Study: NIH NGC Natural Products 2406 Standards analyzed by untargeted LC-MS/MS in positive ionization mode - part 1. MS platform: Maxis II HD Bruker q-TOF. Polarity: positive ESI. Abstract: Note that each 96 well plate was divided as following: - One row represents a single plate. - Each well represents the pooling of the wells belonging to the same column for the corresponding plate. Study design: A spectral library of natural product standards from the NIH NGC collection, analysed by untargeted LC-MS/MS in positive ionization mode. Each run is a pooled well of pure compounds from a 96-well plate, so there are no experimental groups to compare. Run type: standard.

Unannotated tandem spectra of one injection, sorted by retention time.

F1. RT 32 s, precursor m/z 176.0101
86.0026 14.5, 86.9775 6.3, 86.9961 22.3, 95.0094 100.0, 96.0091 7.9, 104.0142 45.2, 109.9872 5.3, 116.0074 6.2, 125.0095 14.9, 146.0074 10.4

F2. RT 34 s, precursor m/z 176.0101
76.9956 5.4, 77.9865 7.4, 86.0048 12.6, 88.0019 4.5, 95.0097 100.0, 104.0148 39.8, 107.0002 7.9, 116.0050 32.7, 125.0087 4.5, 146.0120 6.0

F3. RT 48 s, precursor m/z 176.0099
86.0034 18.0, 95.0076 51.4, 97.0004 21.3, 99.0029 7.5, 104.0155 100.0, 105.0129 29.3, 107.0009 10.9, 108.9962 8.3, 116.0040 22.6, 125.0086 20.8

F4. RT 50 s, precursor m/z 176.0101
77.9882 12.5, 86.0060 21.6, 94.9831 8.8, 95.0098 100.0, 95.9951 10.0, 104.0137 60.0, 107.0000 14.9, 116.0069 38.4, 125.0112 60.4, 147.0082 14.5

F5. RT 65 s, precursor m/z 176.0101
76.9946 9.9, 95.0096 100.0, 96.0001 6.8, 98.9843 7.3, 104.0125 38.5, 105.0083 8.3, 116.0054 19.5, 124.9964 6.6, 125.0108 7.8, 146.0080 11.7

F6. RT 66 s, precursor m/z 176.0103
86.0045 45.5, 87.9281 11.4, 95.0088 100.0, 101.1267 15.5, 102.9524 7.4, 104.0153 53.8, 116.0060 67.3, 125.0076 17.1, 136.9442 7.2, 146.0089 8.8

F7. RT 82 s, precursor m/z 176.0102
77.9933 5.8, 86.0036 19.1, 86.9921 9.9, 94.9649 7.4, 95.0112 100.0, 98.0004 7.0, 104.0208 9.3, 116.0052 29.2, 125.0109 8.6, 146.0096 11.7

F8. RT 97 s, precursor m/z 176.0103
86.0044 42.6, 86.9497 5.3, 95.0104 100.0, 104.0138 60.3, 104.0494 6.0, 106.9988 12.0, 116.0059 20.7, 125.0113 7.2, 136.9419 10.7, 146.0031 6.2

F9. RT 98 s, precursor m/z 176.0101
76.9949 7.0, 77.9920 6.0, 86.0036 24.2, 95.0087 100.0, 95.9973 11.3, 97.9750 6.5, 104.0130 28.7, 116.0081 15.6, 116.9970 5.9, 125.0104 35.4

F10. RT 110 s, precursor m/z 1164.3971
85.0285 4.1, 129.0550 3.5, 193.0497 100.0, 194.0526 12.5, 355.1043 19.4, 356.1058 3.4, 501.1646 13.8, 593.1678 3.3, 647.2252 6.0

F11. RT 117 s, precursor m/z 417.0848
135.0448 3.9, 149.0237 11.7, 153.0542 4.4, 163.0399 6.8, 166.0276 4.0, 194.0206 17.3, 209.0450 100.0, 210.0484 10.4

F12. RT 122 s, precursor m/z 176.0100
86.0023 10.4, 86.9907 9.6, 95.0100 100.0, 95.9675 4.7, 95.9946 6.2, 96.0635 4.0, 97.9984 4.8, 104.0146 31.8, 116.0059 28.9, 125.0091 8.2
